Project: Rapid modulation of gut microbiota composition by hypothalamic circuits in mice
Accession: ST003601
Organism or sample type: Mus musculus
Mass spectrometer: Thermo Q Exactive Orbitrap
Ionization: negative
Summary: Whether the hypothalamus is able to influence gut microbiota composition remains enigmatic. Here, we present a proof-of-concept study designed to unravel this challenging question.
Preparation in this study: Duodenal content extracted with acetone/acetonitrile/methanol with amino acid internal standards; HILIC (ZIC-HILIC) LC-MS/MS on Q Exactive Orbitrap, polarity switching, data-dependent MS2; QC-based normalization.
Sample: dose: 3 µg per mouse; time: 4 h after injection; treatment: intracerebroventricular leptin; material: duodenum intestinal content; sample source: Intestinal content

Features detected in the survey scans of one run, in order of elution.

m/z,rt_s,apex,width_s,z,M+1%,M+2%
137.0005,205,6.6e4,127,-,-,-
162.8952,205,5.1e4,46,-,-,-
758.4636,205,4.3e4,29,-,-,-
140.9874,205,4.3e4,46,-,-,-
244.9856,205,4.2e4,114,-,-,-
687.3561,208,6.4e5,13,1,30,-
144.0678,208,4.6e5,16,-,-,-
467.1922,208,4.4e5,13,1,21,-
697.4832,208,2.7e5,29,1,44,-
170.0470,208,2.5e5,10,-,-,-
138.9719,208,6.6e4,20,-,-,-
189.0540,208,6.2e4,13,-,-,-
497.2028,208,5.9e4,13,-,-,-
183.0575,208,4.5e4,75,-,-,-
702.5126,208,4.1e4,23,-,-,-
152.9970,208,4.0e4,39,-,-,-
251.0522,211,5.4e5,13,-,-,-
239.0776,211,3.9e5,10,-,-,-
131.0362,211,3.3e5,30,-,-,-
116.0367,211,2.1e5,20,-,-,-
182.0235,211,1.5e5,13,-,-,-
276.9889,211,8.2e4,17,-,-,-
263.0383,211,8.1e4,13,-,-,-
74.0249,211,8.0e4,10,-,-,-
153.0317,211,5.8e4,42,-,-,-
71.0139,215,2.2e5,13,-,-,-
268.0308,215,2.0e5,26,-,-,-
239.9975,215,1.6e5,20,-,-,-
210.0263,215,1.5e5,10,-,-,-
155.8753,215,1.3e5,42,-,-,-
236.0053,215,1.1e5,29,-,-,-
113.0258,215,1.1e5,36,-,-,-
492.2263,215,9.0e4,23,-,-,-
246.9412,215,8.7e4,13,-,-,-
286.0414,215,8.6e4,33,-,-,-
182.9728,215,4.4e4,23,-,-,-
182.9824,218,4.0e5,91,-,-,-
414.0650,218,3.1e5,13,-,-,-
228.9852,218,1.8e5,42,-,-,-
90.9812,218,1.6e5,72,-,-,-
333.0286,218,1.1e5,33,1,28,-
717.4735,218,8.8e4,33,1,55,-
392.1416,218,7.2e4,13,-,-,-
734.4640,218,7.2e4,17,-,-,-
485.1660,218,6.6e4,13,-,-,-
762.4968,218,6.4e4,23,-,-,-
187.0429,218,6.3e4,42,-,-,-
136.0164,218,4.5e4,65,-,-,-
161.0274,218,3.2e4,17,-,-,-
90.9862,218,2.8e4,30,-,-,-
327.2333,218,2.8e4,78,-,-,-
134.8663,221,6.6e5,33,-,-,-
378.1595,221,3.4e5,23,-,-,-
148.0251,221,3.3e5,16,-,-,-
330.0243,221,3.0e5,16,-,-,-
850.3699,221,2.4e5,16,1,49,-
192.0345,221,2.1e5,16,-,-,-
296.0810,221,2.0e5,16,-,-,-
88.0411,221,1.4e5,10,-,-,-
194.0427,221,1.3e5,13,-,-,-
247.0630,221,1.0e5,26,-,-,-
329.1469,221,7.4e4,13,-,-,-
106.0058,221,5.5e4,179,-,-,-
173.0478,221,4.1e4,30,-,-,-
129.0318,221,3.6e4,43,-,-,-
115.0221,221,3.6e4,23,-,-,-
232.0652,225,7.0e5,13,1,10,-
150.0363,225,6.5e5,13,-,-,-
131.0474,225,6.2e5,13,-,-,-
136.8644,225,3.4e5,59,-,-,-
217.0835,225,1.9e5,13,-,-,-
248.0777,225,1.9e5,13,-,-,-
162.9835,225,1.2e5,212,-,-,-
280.0784,225,1.0e5,13,-,-,-
338.1123,225,7.1e4,13,-,-,-
138.8614,225,6.2e4,23,-,-,-
392.1752,225,4.8e4,20,-,-,-
120.0216,225,3.4e4,33,-,-,-
198.0417,225,3.0e4,16,-,-,-
194.9896,225,2.5e4,43,-,-,-
80.9752,228,7.6e5,20,-,-,-
182.9816,228,3.6e5,101,-,-,-
304.0973,228,3.2e5,16,-,-,-
340.0741,228,1.0e5,20,-,-,-
367.0934,228,6.9e4,20,-,-,-
311.0379,228,6.6e4,13,-,-,-
335.1353,228,5.9e4,23,-,-,-
124.0417,228,2.9e4,49,-,-,-
184.9852,228,2.7e4,43,-,-,-
89.0026,228,2.6e4,33,-,-,-
91.0220,228,2.5e4,13,-,-,-
258.9915,231,3.4e5,20,-,-,-
306.1016,231,2.5e5,20,-,-,-
231.0447,231,1.0e5,13,-,-,-
142.0521,231,9.8e4,23,-,-,-
342.0712,231,5.2e4,13,-,-,-
277.5073,231,3.2e4,26,-,-,-
498.3048,234,5.9e5,56,-,-,-
498.3194,234,3.4e5,33,-,-,-
313.0863,234,6.6e4,20,-,-,-
194.9977,234,5.8e4,42,-,-,-
334.0967,234,5.5e4,49,-,-,-
264.0002,234,4.6e4,13,-,-,-
375.2757,234,4.0e4,134,-,-,-
498.5943,234,2.9e4,16,-,-,-
182.9962,238,2.2e5,81,-,-,-
90.9814,238,1.5e5,26,-,-,-
498.3389,238,1.2e5,20,-,-,-
499.3309,238,8.3e4,16,-,-,-
151.0080,238,4.5e4,13,-,-,-
497.9938,238,4.0e4,26,-,-,-
90.9943,238,3.9e4,20,-,-,-
196.9763,238,3.4e4,20,-,-,-
161.0114,238,3.2e4,52,-,-,-
373.1508,238,2.7e4,13,-,-,-
329.0307,241,2.1e5,20,-,-,-
484.2739,241,1.9e5,26,1,26,-
349.1507,241,1.1e5,16,-,-,-
543.2782,241,5.6e4,13,-,-,-
331.0266,241,4.2e4,23,-,-,-
94.0121,241,2.7e4,39,-,-,-
512.2841,244,5.5e5,16,-,-,-
394.1544,244,1.6e5,20,-,-,-
249.0553,244,5.3e4,13,-,-,-
578.2297,244,3.4e4,26,-,-,-
328.1517,247,2.4e5,20,1,20,-
226.0033,247,1.0e5,16,-,-,-
128.0705,247,8.4e4,16,-,-,-
797.5354,247,7.0e4,20,-,-,-
322.1332,247,5.4e4,13,-,-,-
176.0574,251,3.6e5,13,-,-,-
364.1284,251,2.6e5,20,-,-,-
366.1255,251,7.4e4,23,-,-,-
391.1476,251,6.6e4,20,-,-,-
160.8432,251,6.0e4,26,-,-,-
225.0079,251,5.7e4,16,-,-,-
109.0420,251,5.4e4,23,-,-,-
507.2231,251,3.5e4,16,-,-,-
303.0180,251,3.1e4,13,-,-,-
212.0029,254,7.2e5,16,-,-,-
515.2676,254,5.1e5,20,1,20,-
66.0097,254,3.7e5,46,-,-,-
199.0385,254,2.4e5,16,-,-,-
204.0885,254,1.7e5,16,-,-,-
310.1771,254,1.5e5,16,-,-,-
209.0672,254,1.4e5,23,-,-,-
769.5054,254,1.1e5,23,1,51,-
179.0360,254,9.3e4,23,-,-,-
201.0356,254,7.4e4,16,-,-,-
140.0114,254,7.0e4,98,-,-,-
162.8403,254,5.5e4,33,-,-,-
527.2677,254,5.2e4,42,-,-,-
139.0161,254,4.9e4,114,-,-,-
163.0623,254,4.2e4,20,-,-,-
389.1460,254,3.8e4,13,-,-,-
149.0352,254,3.8e4,16,-,-,-
647.3443,254,3.1e4,46,-,-,-
494.2577,257,7.4e5,23,1,29,-
173.0576,257,4.9e5,16,-,-,-
373.1733,257,2.5e5,20,-,-,-
556.3319,257,1.1e5,16,1,35,-
528.2624,257,1.1e5,16,-,-,-
209.0342,257,1.1e5,13,-,-,-
346.1627,257,1.1e5,13,-,-,-
436.1685,257,1.0e5,10,-,-,-
409.1493,257,9.6e4,13,-,-,-
416.1926,257,9.4e4,26,-,-,-
138.0209,257,9.3e4,68,-,-,-
322.0896,257,7.2e4,13,-,-,-
183.0557,257,6.3e4,121,-,-,-
318.1458,257,6.2e4,13,-,-,-
137.0255,257,5.3e4,108,-,-,-
189.0416,257,4.7e4,16,-,-,-
128.9843,257,4.4e4,13,-,-,-
120.0396,257,4.2e4,49,-,-,-
247.0396,257,4.0e4,19,-,-,-
281.0510,257,3.8e4,13,-,-,-
666.1633,257,2.9e4,13,-,-,-
116.9300,257,2.7e4,16,-,-,-
433.2088,257,2.2e4,13,-,-,-
91.0016,260,6.0e5,85,-,-,-
280.0785,260,5.9e5,13,1,9,-
103.0047,260,5.0e5,19,-,-,-
253.0599,260,3.5e5,16,-,-,-
208.0291,260,2.7e5,16,-,-,-
261.1089,260,2.4e5,13,-,-,-
186.0781,260,1.9e5,19,-,-,-
266.0891,260,1.5e5,13,-,-,-
236.0529,260,1.4e5,16,-,-,-
255.0568,260,1.3e5,16,-,-,-
72.9933,260,1.1e5,19,-,-,-
771.5202,260,1.1e5,23,1,41,-
478.2115,260,9.2e4,20,-,-,-
439.1607,260,7.7e4,32,-,-,-
82.9465,260,7.0e4,68,-,-,-
158.0106,260,5.3e4,20,-,-,-
127.9405,260,4.2e4,65,-,-,-
545.2779,260,4.0e4,45,-,-,-
128.9609,260,3.9e4,23,-,-,-
406.1908,260,3.9e4,62,-,-,-
